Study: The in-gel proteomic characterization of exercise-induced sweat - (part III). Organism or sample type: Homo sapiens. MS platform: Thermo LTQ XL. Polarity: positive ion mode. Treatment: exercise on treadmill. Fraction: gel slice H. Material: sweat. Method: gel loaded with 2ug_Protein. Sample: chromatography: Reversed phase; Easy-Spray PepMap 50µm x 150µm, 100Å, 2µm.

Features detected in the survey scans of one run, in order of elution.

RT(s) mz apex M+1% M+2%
953 738.771 3.3e3 - -
953 448.911 3.2e3 - -
953 593.848 2.6e3 - -
961 364.935 6.8e3 - -
961 434.882 3.5e3 - -
968 601.896 2.8e3 - -
974 521.865 3.9e3 - -
974 752.445 3.8e3 - -
974 764.758 2.7e3 - -
982 547.842 3.4e3 - -
982 556.975 2.8e3 - -
989 376.884 7.1e3 - -
989 506.855 4.5e3 - -
989 390.925 3.0e3 - -
989 772.668 2.7e3 - -
996 729.459 1.3e4 39 -
996 751.442 1.2e4 - -
996 493.887 5.0e3 - -
996 644.407 4.0e3 - -
1006 701.369 5.0e3 - -
1006 647.262 4.6e3 - -
1006 445.943 4.5e3 - -
1006 810.263 4.5e3 - -
1006 519.299 3.7e3 - -
1014 733.863 1.0e4 - -
1014 625.281 7.1e3 65 -
1014 804.247 4.9e3 - -
1014 789.254 3.9e3 - -
1014 595.269 3.8e3 - -
1021 620.783 1.1e4 55 -
1021 604.267 5.0e3 - -
1021 903.246 4.3e3 - -
1021 520.284 3.1e3 - -
1021 627.822 2.9e3 - -
1028 809.260 1.5e4 - -
1028 655.281 8.0e3 - -
1028 477.278 5.4e3 - -
1028 593.156 3.5e3 - -
1028 825.226 3.4e3 - -
1028 496.844 3.0e3 - -
1028 510.819 2.7e3 - -
1036 616.271 5.5e3 - -
1036 945.234 4.7e3 - -
1036 682.350 4.5e3 - -
1043 673.286 3.1e4 - -
1043 582.285 8.5e3 - -
1043 1075.192 4.1e3 - -
1051 553.274 1.7e4 41 -
1051 689.250 1.4e4 36 -
1051 767.272 1.3e4 28 -
1051 683.241 5.4e3 - -
1051 381.210 3.8e3 - -
1051 591.231 3.2e3 - -
1058 803.243 2.0e4 - -
1058 679.386 1.8e4 38 -
1058 569.247 1.4e4 - -
1058 705.222 8.2e3 - -
1058 695.267 6.1e3 - -
1058 653.278 5.3e3 - -
1058 933.201 4.8e3 - -
1058 791.254 4.6e3 - -
1058 677.263 4.4e3 - -
1058 605.224 4.2e3 - -
1058 563.073 3.7e3 - -
1058 692.951 3.6e3 - -
1058 539.285 3.5e3 - -
1058 773.250 3.2e3 - -
1065 667.268 3.3e4 28 -
1065 741.193 5.3e3 - -
1065 464.965 3.3e3 - -
1065 602.233 3.1e3 - -
1073 672.366 1.3e4 - -
1073 613.248 5.6e3 - -
1073 651.306 4.8e3 - -
1073 411.944 4.6e3 - -
1073 581.273 4.6e3 - -
1073 497.317 4.2e3 - -
1073 682.231 4.2e3 - -
1073 368.985 2.2e3 - -
1080 939.218 8.7e3 - -
1080 576.312 7.0e3 - -
1080 369.941 5.5e3 - -
1080 694.244 4.8e3 - -
1080 622.287 4.7e3 - -
1080 367.208 3.6e3 - -
1088 908.480 8.4e3 - -
1088 385.218 8.4e3 - -
1088 645.329 4.9e3 - -
1088 651.145 4.6e3 - -
1088 481.875 4.2e3 - -
1095 674.289 1.0e4 - -
1095 444.253 4.0e3 - -
1103 623.347 1.3e4 - -
1103 1191.984 7.7e3 - -
1103 887.500 6.4e3 - -
1103 673.368 5.3e3 - -
1110 517.335 1.1e4 - -
1110 720.350 9.2e3 - -
1110 419.132 8.0e3 - -
1110 477.915 5.7e3 - -
1110 597.253 3.4e3 - -
1110 715.335 2.9e3 - -
1118 580.252 6.0e3 - -
1118 459.905 3.6e3 - -
1118 413.116 3.5e3 - -
1125 402.245 2.4e4 - -
1125 698.368 2.2e4 29 -
1125 397.150 9.3e3 - -
1125 393.296 5.5e3 - -
1125 582.299 5.3e3 - -
1125 700.344 4.6e3 - -
1125 882.300 3.9e3 - -
1125 431.260 3.8e3 - -
1125 736.312 3.7e3 - -
1125 483.933 3.4e3 - -
1125 447.097 2.5e3 - -
1133 385.913 4.6e3 - -
1133 549.090 4.2e3 - -
1133 815.211 3.2e3 - -
1133 444.939 1.9e3 - -
1140 375.169 1.5e4 - -
1140 678.392 5.3e3 - -
1140 639.311 4.1e3 - -
1140 464.965 2.6e3 - -
1148 601.365 2.2e4 - -
1148 860.318 1.4e4 37 -
1148 683.242 3.7e3 - -
1148 413.266 2.9e3 - -
1155 576.259 2.8e4 - -
1155 416.260 1.9e4 - -
1155 587.736 1.2e4 - -
1155 1150.508 1.0e4 42 -
1155 1000.486 5.4e3 - -
1155 598.209 4.7e3 - -
1155 359.239 4.6e3 - -
1155 500.745 3.8e3 - -
1155 1011.457 3.4e3 - -
1155 466.155 3.3e3 - -
1163 720.296 6.7e3 - -
1163 597.228 4.8e3 - -
1163 864.375 4.6e3 - -
1163 566.771 2.4e3 - -
1163 608.218 2.4e3 - -
1171 759.390 4.6e3 - -
1171 595.719 4.2e3 - -
1171 550.958 3.1e3 - -
1178 571.256 1.3e4 54 -
1178 374.238 1.9e3 - -
1186 731.332 5.3e3 - -
1186 432.083 3.4e3 - -
1186 616.714 2.7e3 - -
1186 889.232 2.6e3 - -
1186 403.903 2.2e3 - -
1193 602.368 7.3e3 - -
1193 660.787 3.5e3 - -
1193 660.295 3.1e3 - -
1201 531.267 5.3e3 - -
1201 560.295 4.5e3 - -
1201 394.346 1.8e3 - -
1208 410.913 1.8e3 - -
1215 920.400 5.4e3 - -
1215 593.156 4.1e3 - -
1223 621.286 4.9e3 - -
1223 613.709 2.7e3 - -
1231 588.010 1.2e4 80 -
1231 588.261 1.2e4 - -
1231 641.001 8.2e3 - -
1231 920.258 6.2e3 - -
1231 563.072 3.1e3 - -
1239 434.881 4.1e3 - -
1239 589.353 3.6e3 - -
1246 783.009 5.1e3 - -
1246 934.879 3.9e3 - -
1246 780.385 3.8e3 - -
1246 520.137 2.7e3 - -
1246 413.265 2.7e3 - -
1254 782.340 7.6e3 - -
1254 651.143 4.6e3 - -
1254 549.147 3.8e3 - -
1262 858.465 5.7e3 - -
1262 641.998 3.5e3 - -
1269 518.221 3.8e3 - -
1269 589.256 3.3e3 - -
1277 534.275 3.0e4 52 -
1277 423.226 2.9e4 - -
1277 542.257 2.2e4 56 -
1277 489.276 1.5e4 - -
1277 527.164 1.1e4 - -
1277 535.263 1.1e4 - -
1277 414.221 1.1e4 - -
1277 571.773 9.0e3 55 -
1277 359.166 9.0e3 - -
1277 635.385 8.7e3 - -
1277 1067.543 8.6e3 - -
1277 545.265 7.9e3 57 -
1277 376.193 7.4e3 - -
1277 514.278 5.8e3 - -
1277 920.545 5.4e3 - -
1277 531.092 4.7e3 - -
1277 389.239 4.5e3 - -
